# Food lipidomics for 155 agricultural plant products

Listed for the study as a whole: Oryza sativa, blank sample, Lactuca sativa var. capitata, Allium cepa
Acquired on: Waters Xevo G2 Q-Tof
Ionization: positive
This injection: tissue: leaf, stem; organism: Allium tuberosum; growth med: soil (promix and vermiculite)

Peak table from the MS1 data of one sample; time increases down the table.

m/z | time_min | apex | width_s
793.475 | 2.07 | 3.2e2 | 3
496.344 | 2.07 | 3.2e2 | 3
633.424 | 2.07 | 3.1e2 | 2
391.285 | 2.07 | 2.9e2 | 4
565.410 | 2.07 | 2.7e2 | 7
843.504 | 2.08 | 5.2e2 | 2
144.983 | 2.08 | 4.2e2 | 13
793.446 | 2.08 | 3.5e2 | 2
844.491 | 2.08 | 3.4e2 | 2
223.063 | 2.08 | 5.6e2 | 3
324.289 | 2.08 | 4.1e2 | 3
463.141 | 2.08 | 3.9e2 | 2
692.397 | 2.08 | 2.8e2 | 2
789.504 | 2.08 | 6.2e2 | 4
760.443 | 2.08 | 5.1e2 | 1
199.170 | 2.08 | 4.6e2 | 3
749.441 | 2.08 | 4.3e2 | 3
829.548 | 2.08 | 3.4e2 | 2
545.374 | 2.08 | 3.3e2 | 3
698.447 | 2.08 | 3.2e2 | 4
707.388 | 2.08 | 2.8e2 | 2
812.519 | 2.08 | 2.7e2 | 3
285.221 | 2.09 | 1.0e3 | 3
742.474 | 2.09 | 8.6e2 | 7
675.437 | 2.09 | 4.1e2 | 4
586.427 | 2.09 | 2.6e2 | 3
647.485 | 2.09 | 4.4e2 | 2
171.147 | 2.09 | 4.0e2 | 4
318.301 | 2.09 | 3.8e2 | 3
794.478 | 2.09 | 3.5e2 | 2
615.408 | 2.09 | 3.3e2 | 1
837.536 | 2.10 | 6.7e2 | 3
1150.608 | 2.10 | 6.1e2 | 5
297.085 | 2.10 | 6.0e2 | 3
170.127 | 2.10 | 6.0e2 | 20
836.500 | 2.10 | 5.2e2 | 2
190.954 | 2.10 | 3.5e2 | 2
358.334 | 2.10 | 3.2e2 | 2
445.117 | 2.10 | 3.2e2 | 1
789.518 | 2.11 | 8.8e2 | 4
581.395 | 2.11 | 8.2e2 | 5
900.536 | 2.11 | 7.0e2 | 4
793.466 | 2.11 | 6.1e2 | 2
633.403 | 2.11 | 5.1e2 | 5
905.481 | 2.11 | 4.6e2 | 2
389.270 | 2.11 | 3.3e2 | 5
609.262 | 2.11 | 3.0e2 | 5
1004.568 | 2.11 | 2.8e2 | 4
770.470 | 2.12 | 5.3e2 | 4
700.456 | 2.12 | 3.7e2 | 7
800.514 | 2.12 | 3.4e2 | 4
179.078 | 2.12 | 3.1e2 | 2
584.422 | 2.13 | 5.7e2 | 4
829.472 | 2.13 | 5.3e2 | 3
607.448 | 2.13 | 4.3e2 | 4
311.165 | 2.13 | 4.2e2 | 3
842.551 | 2.13 | 4.1e2 | 5
179.067 | 2.13 | 3.9e2 | 4
1149.961 | 2.13 | 3.8e2 | 5
836.531 | 2.13 | 3.4e2 | 6
771.487 | 2.13 | 1.5e3 | 4
822.535 | 2.13 | 1.5e3 | 4
830.515 | 2.13 | 9.4e2 | 4
610.454 | 2.13 | 7.3e2 | 4
840.565 | 2.13 | 6.8e2 | 4
630.248 | 2.13 | 5.4e2 | 4
641.454 | 2.13 | 4.7e2 | 4
1149.612 | 2.13 | 2.5e2 | 4
827.488 | 2.14 | 1.2e3 | 3
840.542 | 2.14 | 1.1e3 | 5
625.451 | 2.14 | 9.8e2 | 4
772.516 | 2.14 | 9.4e2 | 4
630.266 | 2.14 | 7.7e2 | 3
512.325 | 2.14 | 7.5e2 | 5
824.556 | 2.14 | 6.9e2 | 5
285.226 | 2.14 | 5.0e2 | 3
1150.325 | 2.14 | 3.2e2 | 4
1196.618 | 2.14 | 3.2e2 | 4
821.505 | 2.15 | 6.8e2 | 5
626.439 | 2.15 | 6.3e2 | 4
710.444 | 2.15 | 6.1e2 | 3
829.531 | 2.15 | 4.8e2 | 4
839.514 | 2.15 | 3.9e2 | 4
707.443 | 2.15 | 2.6e2 | 3
588.361 | 2.16 | 1.2e3 | 5
838.526 | 2.16 | 1.1e3 | 7
690.503 | 2.16 | 5.8e2 | 3
624.447 | 2.16 | 5.2e2 | 4
845.494 | 2.16 | 5.1e2 | 6
854.508 | 2.16 | 3.7e2 | 3
184.070 | 2.17 | 9.4e2 | 3
742.445 | 2.17 | 4.4e2 | 5
839.546 | 2.17 | 4.3e2 | 10
515.378 | 2.17 | 3.4e2 | 5
720.424 | 2.17 | 2.8e2 | 3
603.434 | 2.18 | 6.3e2 | 2
517.391 | 2.18 | 3.9e2 | 3
515.368 | 2.18 | 2.9e2 | 4
719.438 | 2.18 | 2.5e2 | 3
717.415 | 2.19 | 1.0e3 | 4
149.930 | 2.19 | 8.2e2 | 11
582.402 | 2.19 | 4.9e2 | 5
604.351 | 2.19 | 3.9e2 | 4
718.450 | 2.19 | 3.7e2 | 3
747.434 | 2.19 | 3.3e2 | 4
496.334 | 2.19 | 2.5e2 | 4
747.421 | 2.20 | 6.4e2 | 7
179.071 | 2.20 | 5.6e2 | 6
603.415 | 2.20 | 5.6e2 | 3
843.494 | 2.20 | 3.5e2 | 9
634.429 | 2.20 | 3.3e2 | 7
263.236 | 2.21 | 1.4e3 | 7
821.535 | 2.21 | 2.9e2 | 4
337.272 | 2.22 | 1.4e3 | 5
355.283 | 2.22 | 1.3e3 | 6
147.932 | 2.22 | 9.3e2 | 29
581.399 | 2.22 | 6.2e2 | 5
675.478 | 2.22 | 5.1e2 | 5
245.223 | 2.22 | 5.0e2 | 7
1343.394 | 2.22 | 4.1e2 | 3
565.396 | 2.22 | 3.3e2 | 7
704.490 | 2.23 | 1.1e3 | 4
1145.620 | 2.23 | 1.1e3 | 4
858.713 | 2.23 | 4.2e2 | 4
758.512 | 2.23 | 3.8e2 | 6
688.488 | 2.23 | 2.5e2 | 5
1145.297 | 2.24 | 1.4e3 | 6
704.475 | 2.24 | 1.1e3 | 6
1144.298 | 2.24 | 9.8e2 | 5
616.406 | 2.25 | 6.8e2 | 8
377.266 | 2.25 | 5.0e2 | 5
572.426 | 2.25 | 3.7e2 | 6
663.457 | 2.26 | 5.8e2 | 5
118.089 | 2.26 | 5.5e2 | 10
300.291 | 2.26 | 4.5e2 | 12
171.151 | 2.26 | 4.0e2 | 12
356.288 | 2.26 | 3.4e2 | 6
144.978 | 2.26 | 2.8e2 | 8
662.448 | 2.27 | 5.2e2 | 5
691.411 | 2.27 | 4.0e2 | 9
821.519 | 2.27 | 3.1e2 | 9
611.440 | 2.27 | 3.0e2 | 7
814.525 | 2.30 | 1.5e3 | 4
185.117 | 2.30 | 9.7e2 | 4
149.022 | 2.30 | 5.4e2 | 5
714.496 | 2.30 | 2.8e2 | 10
676.468 | 2.30 | 2.6e2 | 10
190.955 | 2.30 | 7.4e2 | 12
628.455 | 2.30 | 3.6e2 | 5
767.491 | 2.32 | 1.1e3 | 3
800.509 | 2.32 | 1.0e3 | 3
188.960 | 2.32 | 8.9e2 | 14
740.494 | 2.32 | 3.4e2 | 5
631.441 | 2.32 | 2.7e2 | 4
678.435 | 2.33 | 6.5e2 | 4
530.404 | 2.33 | 6.2e2 | 5
747.413 | 2.33 | 5.6e2 | 5
709.446 | 2.33 | 4.3e2 | 8
824.533 | 2.33 | 2.7e2 | 7
771.497 | 2.33 | 2.5e2 | 10
986.589 | 2.35 | 7.1e2 | 4
300.284 | 2.35 | 4.7e2 | 8
991.541 | 2.35 | 4.2e2 | 3
391.285 | 2.35 | 3.6e2 | 7
743.424 | 2.36 | 1.5e3 | 5
149.933 | 2.36 | 8.7e2 | 14
190.961 | 2.36 | 5.9e2 | 5
758.466 | 2.36 | 4.7e2 | 6
704.456 | 2.36 | 3.6e2 | 3
719.459 | 2.36 | 2.5e2 | 9
541.390 | 2.38 | 1.2e3 | 4
582.385 | 2.38 | 2.6e2 | 8
703.481 | 2.39 | 1.4e3 | 5
826.528 | 2.39 | 1.4e3 | 5
619.437 | 2.39 | 1.4e3 | 6
623.412 | 2.39 | 4.3e2 | 6
986.624 | 2.39 | 3.4e2 | 9
660.419 | 2.39 | 1.3e3 | 7
582.407 | 2.39 | 4.6e2 | 6
772.511 | 2.41 | 1.4e3 | 5
808.465 | 2.41 | 5.7e2 | 4
524.370 | 2.41 | 5.5e2 | 5
624.416 | 2.41 | 4.9e2 | 4
688.507 | 2.41 | 2.8e2 | 6
659.461 | 2.42 | 4.1e2 | 4
144.981 | 2.42 | 2.9e2 | 4
586.435 | 2.44 | 3.5e2 | 6
639.411 | 2.45 | 4.8e2 | 4
271.272 | 2.45 | 4.6e2 | 7
118.085 | 2.45 | 3.3e2 | 7
616.411 | 2.45 | 2.7e2 | 11
791.512 | 2.47 | 1.2e3 | 4
984.593 | 2.47 | 1.1e3 | 4
838.532 | 2.47 | 2.8e2 | 5
190.953 | 2.47 | 2.5e2 | 7
629.449 | 2.49 | 1.2e3 | 11
349.252 | 2.49 | 5.3e2 | 9
313.276 | 2.49 | 2.9e2 | 11
696.477 | 2.51 | 1.1e3 | 9
619.405 | 2.51 | 4.3e2 | 9
627.462 | 2.51 | 3.7e2 | 8
643.452 | 2.51 | 2.5e2 | 8
491.350 | 2.53 | 9.7e2 | 4
581.397 | 2.53 | 9.3e2 | 11
771.508 | 2.53 | 3.5e2 | 11
361.256 | 2.53 | 3.0e2 | 9
773.452 | 2.53 | 2.9e2 | 11
233.156 | 2.53 | 2.7e2 | 11
714.513 | 2.53 | 2.5e2 | 11
371.101 | 2.55 | 1.3e3 | 6
167.107 | 2.55 | 1.3e3 | 7
547.394 | 2.55 | 1.1e3 | 7
729.487 | 2.55 | 6.2e2 | 6
659.470 | 2.55 | 5.5e2 | 7
660.477 | 2.55 | 5.5e2 | 15
182.129 | 2.55 | 5.1e2 | 12
758.482 | 2.57 | 4.7e2 | 8
568.390 | 2.57 | 4.0e2 | 10
637.422 | 2.59 | 1.4e3 | 10
840.561 | 2.59 | 5.5e2 | 9
675.488 | 2.59 | 5.4e2 | 5
609.447 | 2.59 | 4.5e2 | 13
690.483 | 2.59 | 3.2e2 | 10
826.554 | 2.60 | 1.3e3 | 10
789.509 | 2.60 | 6.5e2 | 9
1076.888 | 2.60 | 4.2e2 | 10
744.431 | 2.60 | 3.9e2 | 6
566.394 | 2.64 | 1.2e3 | 7
607.294 | 2.64 | 8.1e2 | 3
643.482 | 2.64 | 3.7e2 | 15
147.933 | 2.66 | 6.4e2 | 10
792.505 | 2.66 | 2.9e2 | 10
299.203 | 2.68 | 2.9e2 | 7
221.154 | 2.69 | 1.6e3 | 5
492.358 | 2.69 | 9.0e2 | 6
1077.228 | 2.69 | 6.8e2 | 8
775.473 | 2.69 | 6.4e2 | 5
149.933 | 2.69 | 6.2e2 | 8
367.264 | 2.69 | 5.7e2 | 5
602.551 | 2.69 | 2.5e2 | 5
733.465 | 2.70 | 1.4e3 | 6
975.563 | 2.70 | 1.0e3 | 5
969.603 | 2.70 | 7.5e2 | 12
773.518 | 2.72 | 1.3e3 | 8
1077.577 | 2.72 | 6.8e2 | 9
935.566 | 2.72 | 4.4e2 | 6
301.206 | 2.72 | 3.3e2 | 10
587.426 | 2.72 | 2.6e2 | 14
827.490 | 2.73 | 1.6e3 | 7
969.575 | 2.73 | 7.0e2 | 8
643.460 | 2.73 | 6.4e2 | 8
612.481 | 2.73 | 5.1e2 | 5
611.448 | 2.73 | 4.9e2 | 6
371.103 | 2.73 | 3.3e2 | 6
644.455 | 2.73 | 2.7e2 | 6
964.622 | 2.74 | 7.3e2 | 6
704.493 | 2.74 | 3.1e2 | 11
398.363 | 2.75 | 8.4e2 | 5
842.559 | 2.75 | 7.2e2 | 8
976.564 | 2.75 | 5.5e2 | 5
1145.678 | 2.77 | 9.8e2 | 6
630.460 | 2.77 | 9.3e2 | 5
757.464 | 2.80 | 1.4e3 | 6
962.620 | 2.80 | 6.9e2 | 10
170.129 | 2.80 | 5.3e2 | 12
521.360 | 2.80 | 2.5e2 | 10
741.480 | 2.82 | 3.4e2 | 6
826.579 | 2.84 | 7.1e2 | 7
228.195 | 2.84 | 1.5e3 | 5
866.553 | 2.84 | 9.5e2 | 10
1072.909 | 2.84 | 8.4e2 | 3
1071.554 | 2.84 | 8.3e2 | 5
190.956 | 2.84 | 6.7e2 | 5
786.515 | 2.84 | 5.8e2 | 9
866.580 | 2.84 | 4.1e2 | 12
433.792 | 2.86 | 8.7e2 | 3
963.609 | 2.86 | 6.7e2 | 5
509.362 | 2.86 | 3.9e2 | 10
646.451 | 2.86 | 2.9e2 | 7
828.558 | 2.86 | 2.5e2 | 4
601.323 | 2.87 | 9.7e2 | 11
601.597 | 2.87 | 5.1e2 | 5
601.277 | 2.87 | 4.1e2 | 5
301.213 | 2.87 | 3.7e2 | 7
631.461 | 2.87 | 3.5e2 | 8
772.498 | 2.87 | 2.8e2 | 7
520.351 | 2.89 | 1.2e3 | 7
630.471 | 2.89 | 8.5e2 | 5
715.504 | 2.89 | 5.1e2 | 3
412.771 | 2.89 | 4.0e2 | 5
787.506 | 2.89 | 3.5e2 | 9
617.420 | 2.90 | 6.5e2 | 5
972.632 | 2.90 | 3.0e2 | 5
828.515 | 2.90 | 2.9e2 | 8
571.470 | 2.90 | 2.6e2 | 8
971.604 | 2.92 | 4.1e2 | 7
864.577 | 2.92 | 3.0e2 | 4
1599.834 | 2.93 | 7.2e2 | 3
433.803 | 2.93 | 2.6e2 | 6
335.262 | 2.93 | 2.5e2 | 8
825.579 | 2.94 | 1.4e3 | 7
848.574 | 2.94 | 9.0e2 | 11
760.484 | 2.94 | 4.9e2 | 5
659.464 | 2.94 | 3.6e2 | 8
144.982 | 2.94 | 3.5e2 | 8
849.578 | 2.95 | 1.4e3 | 3
613.474 | 2.95 | 1.2e3 | 5
379.264 | 2.95 | 1.1e3 | 3
795.535 | 2.95 | 8.2e2 | 7
818.552 | 2.95 | 7.1e2 | 5
829.472 | 2.95 | 5.0e2 | 8
819.567 | 2.95 | 3.5e2 | 3
566.411 | 2.95 | 2.9e2 | 12
803.575 | 2.95 | 2.8e2 | 6
847.569 | 2.97 | 9.9e2 | 6
796.545 | 2.97 | 8.6e2 | 6
794.524 | 2.99 | 8.4e2 | 10
802.542 | 2.99 | 6.9e2 | 7
690.514 | 3.00 | 4.5e2 | 6
804.539 | 3.00 | 3.4e2 | 10
798.561 | 3.00 | 2.5e2 | 6
1012.624 | 3.02 | 5.2e2 | 6
730.470 | 3.03 | 1.4e3 | 3
188.958 | 3.03 | 7.1e2 | 16
129.102 | 3.03 | 2.7e2 | 11
788.552 | 3.04 | 1.0e3 | 14
761.495 | 3.04 | 7.9e2 | 6
946.616 | 3.04 | 7.8e2 | 6
520.354 | 3.04 | 4.1e2 | 7
184.076 | 3.04 | 4.0e2 | 6
965.643 | 3.04 | 2.5e2 | 6
964.619 | 3.06 | 8.3e2 | 10
690.506 | 3.06 | 5.5e2 | 9
491.351 | 3.06 | 5.5e2 | 6
688.491 | 3.06 | 3.6e2 | 9
746.490 | 3.06 | 3.3e2 | 5
413.783 | 3.08 | 1.3e3 | 7
589.475 | 3.08 | 9.9e2 | 8
788.537 | 3.08 | 7.9e2 | 10
566.400 | 3.08 | 6.4e2 | 10
150.024 | 3.08 | 6.4e2 | 10
811.486 | 3.08 | 4.4e2 | 8
435.803 | 3.08 | 4.1e2 | 9
782.523 | 3.08 | 3.9e2 | 7
950.630 | 3.08 | 3.6e2 | 6
953.559 | 3.08 | 3.4e2 | 9
929.578 | 3.08 | 2.5e2 | 7
413.267 | 3.10 | 1.6e3 | 7
800.543 | 3.10 | 1.0e3 | 7
261.150 | 3.10 | 9.7e2 | 7
947.603 | 3.10 | 9.1e2 | 6
429.231 | 3.10 | 6.3e2 | 7
170.125 | 3.10 | 4.7e2 | 12
951.552 | 3.10 | 3.0e2 | 8
712.494 | 3.10 | 3.0e2 | 15
191.069 | 3.12 | 1.2e3 | 5
789.544 | 3.12 | 9.5e2 | 5
449.332 | 3.12 | 9.4e2 | 8
569.424 | 3.12 | 8.0e2 | 5
824.573 | 3.12 | 5.6e2 | 9
464.376 | 3.12 | 3.3e2 | 7
822.570 | 3.12 | 3.1e2 | 7
436.328 | 3.12 | 3.1e2 | 8
171.146 | 3.12 | 3.1e2 | 17
113.129 | 3.12 | 3.0e2 | 10
813.498 | 3.15 | 1.2e3 | 8
629.475 | 3.15 | 8.9e2 | 7
798.546 | 3.16 | 1.5e3 | 8
395.364 | 3.16 | 1.4e3 | 5
424.788 | 3.16 | 5.3e2 | 9
756.544 | 3.16 | 3.4e2 | 8
699.466 | 3.16 | 3.3e2 | 9
714.491 | 3.16 | 3.2e2 | 7
755.511 | 3.16 | 2.7e2 | 4
592.456 | 3.17 | 1.1e3 | 5
770.537 | 3.17 | 7.4e2 | 7
429.790 | 3.17 | 5.9e2 | 9
690.514 | 3.17 | 5.5e2 | 9
773.536 | 3.17 | 5.2e2 | 9
791.526 | 3.19 | 1.5e3 | 7
181.123 | 3.19 | 1.2e3 | 15
849.586 | 3.19 | 1.2e3 | 7
792.548 | 3.19 | 9.4e2 | 7
816.546 | 3.19 | 9.4e2 | 10
861.494 | 3.19 | 7.2e2 | 5
566.382 | 3.19 | 6.2e2 | 6
614.475 | 3.19 | 4.6e2 | 9
612.465 | 3.19 | 4.6e2 | 5
338.763 | 3.19 | 4.5e2 | 6
335.258 | 3.19 | 3.9e2 | 3
823.572 | 3.19 | 3.8e2 | 10
806.521 | 3.20 | 1.1e3 | 7
408.775 | 3.20 | 9.5e2 | 5
190.958 | 3.20 | 8.9e2 | 15
947.391 | 3.20 | 5.7e2 | 4
530.433 | 3.20 | 4.8e2 | 6
630.486 | 3.20 | 3.9e2 | 5
184.074 | 3.20 | 3.7e2 | 6
920.595 | 3.20 | 2.7e2 | 9
149.931 | 3.22 | 1.1e3 | 14
